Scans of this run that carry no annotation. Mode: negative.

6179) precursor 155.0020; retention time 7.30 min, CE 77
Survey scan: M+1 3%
peak 40.3352 I=100
peak 58.1784 I=73

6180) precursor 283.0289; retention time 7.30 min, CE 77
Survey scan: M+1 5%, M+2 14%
peak 59.0139 I=100
peak 97.0854 I=19
peak 201.0255 I=37

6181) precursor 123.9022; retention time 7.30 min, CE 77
peak 105.4756 I=8
peak 106.7111 I=7
peak 108.8819 I=8
peak 123.9025 I=100

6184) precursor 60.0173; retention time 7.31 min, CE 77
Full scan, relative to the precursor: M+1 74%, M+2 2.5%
peak 60.0173 I=100

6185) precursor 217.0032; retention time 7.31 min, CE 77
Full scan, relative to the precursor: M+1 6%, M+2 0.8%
peak 59.0139 I=100
peak 174.9928 I=28
peak 217.0031 I=8

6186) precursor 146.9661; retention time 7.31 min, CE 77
peak 45.9936 I=5
peak 61.9884 I=100

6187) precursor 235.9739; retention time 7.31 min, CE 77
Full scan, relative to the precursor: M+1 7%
peak 53.0659 I=5
peak 59.0139 I=100
peak 216.9018 I=5
peak 220.8173 I=4

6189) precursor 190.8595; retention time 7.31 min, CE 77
peak 51.8189 I=20
peak 72.0281 I=17
peak 74.1152 I=17
peak 88.8018 I=18
peak 98.0204 I=19
peak 144.8663 I=100

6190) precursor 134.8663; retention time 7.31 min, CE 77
peak 46.9023 I=2
peak 99.9262 I=3
peak 134.8656 I=100

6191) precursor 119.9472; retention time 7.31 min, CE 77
peak 61.9884 I=100
peak 71.0922 I=9
peak 88.0849 I=9
peak 100.8808 I=10

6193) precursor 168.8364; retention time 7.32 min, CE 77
peak 62.0779 I=1
peak 68.4678 I=1
peak 100.5940 I=1
peak 161.2485 I=1
peak 168.8365 I=100

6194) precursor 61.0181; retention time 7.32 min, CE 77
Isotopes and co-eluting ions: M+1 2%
peak 61.0181 I=100

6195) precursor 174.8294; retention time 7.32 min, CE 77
peak 55.7403 I=2
peak 59.0140 I=4
peak 71.8698 I=2
peak 74.9111 I=2
peak 140.4767 I=3
peak 158.7851 I=3
peak 174.8285 I=100

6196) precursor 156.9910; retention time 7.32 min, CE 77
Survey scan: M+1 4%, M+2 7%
peak 59.0139 I=100

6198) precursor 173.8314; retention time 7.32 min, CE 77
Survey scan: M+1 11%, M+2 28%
peak 54.0380 I=19
peak 54.9865 I=19
peak 105.1391 I=20
peak 117.8960 I=17
peak 123.1215 I=18
peak 173.8311 I=100

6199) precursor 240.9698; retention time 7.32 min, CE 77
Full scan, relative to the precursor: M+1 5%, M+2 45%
peak 59.0139 I=100
peak 63.8567 I=9
peak 154.3687 I=9

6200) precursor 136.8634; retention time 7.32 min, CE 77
peak 94.9809 I=10
peak 128.9202 I=8
peak 136.8630 I=100

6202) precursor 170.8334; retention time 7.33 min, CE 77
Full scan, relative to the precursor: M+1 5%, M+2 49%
peak 170.8335 I=100

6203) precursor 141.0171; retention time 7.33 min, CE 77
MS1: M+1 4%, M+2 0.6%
peak 59.0139 I=100

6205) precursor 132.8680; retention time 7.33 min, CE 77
peak 40.7365 I=3
peak 45.3302 I=2
peak 97.3944 I=2
peak 97.4207 I=2
peak 104.0895 I=2
peak 132.8681 I=100

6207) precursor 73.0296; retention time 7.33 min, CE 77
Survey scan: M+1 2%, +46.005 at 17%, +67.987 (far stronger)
peak 73.0295 I=100

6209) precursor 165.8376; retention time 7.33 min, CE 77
peak 48.9576 I=27
peak 62.9890 I=29
peak 150.9468 I=28
peak 165.8379 I=100

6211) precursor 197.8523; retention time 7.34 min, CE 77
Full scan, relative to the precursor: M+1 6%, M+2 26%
peak 61.9884 I=100

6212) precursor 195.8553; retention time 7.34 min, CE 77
peak 45.9936 I=6
peak 61.9884 I=100

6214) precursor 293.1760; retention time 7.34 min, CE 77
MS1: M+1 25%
peak 59.4577 I=9
peak 74.3047 I=8
peak 119.4660 I=8
peak 155.4826 I=8
peak 220.1472 I=57
peak 221.1552 I=100
peak 236.1055 I=53

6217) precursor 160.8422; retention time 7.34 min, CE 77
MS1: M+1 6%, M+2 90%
peak 45.9186 I=21
peak 54.4331 I=24
peak 80.3345 I=22
peak 88.1183 I=29
peak 135.6431 I=23
peak 160.8427 I=100

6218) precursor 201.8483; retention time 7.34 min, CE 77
peak 59.0139 I=100
peak 60.0174 I=11
peak 61.9884 I=42

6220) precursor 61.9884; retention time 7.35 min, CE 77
peak 45.9935 I=8
peak 61.9885 I=100

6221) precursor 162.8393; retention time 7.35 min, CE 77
peak 61.9887 I=61
peak 94.9014 I=28
peak 121.9848 I=29
peak 162.8401 I=100

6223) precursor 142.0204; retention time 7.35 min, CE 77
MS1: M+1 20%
peak 40.0308 I=16
peak 59.0107 I=20
peak 59.0139 I=100
peak 60.0175 I=69
peak 118.8418 I=20

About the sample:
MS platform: Thermo Orbitrap Exploris 240
Run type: blank
Sample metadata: material: Bacterial cells
Study: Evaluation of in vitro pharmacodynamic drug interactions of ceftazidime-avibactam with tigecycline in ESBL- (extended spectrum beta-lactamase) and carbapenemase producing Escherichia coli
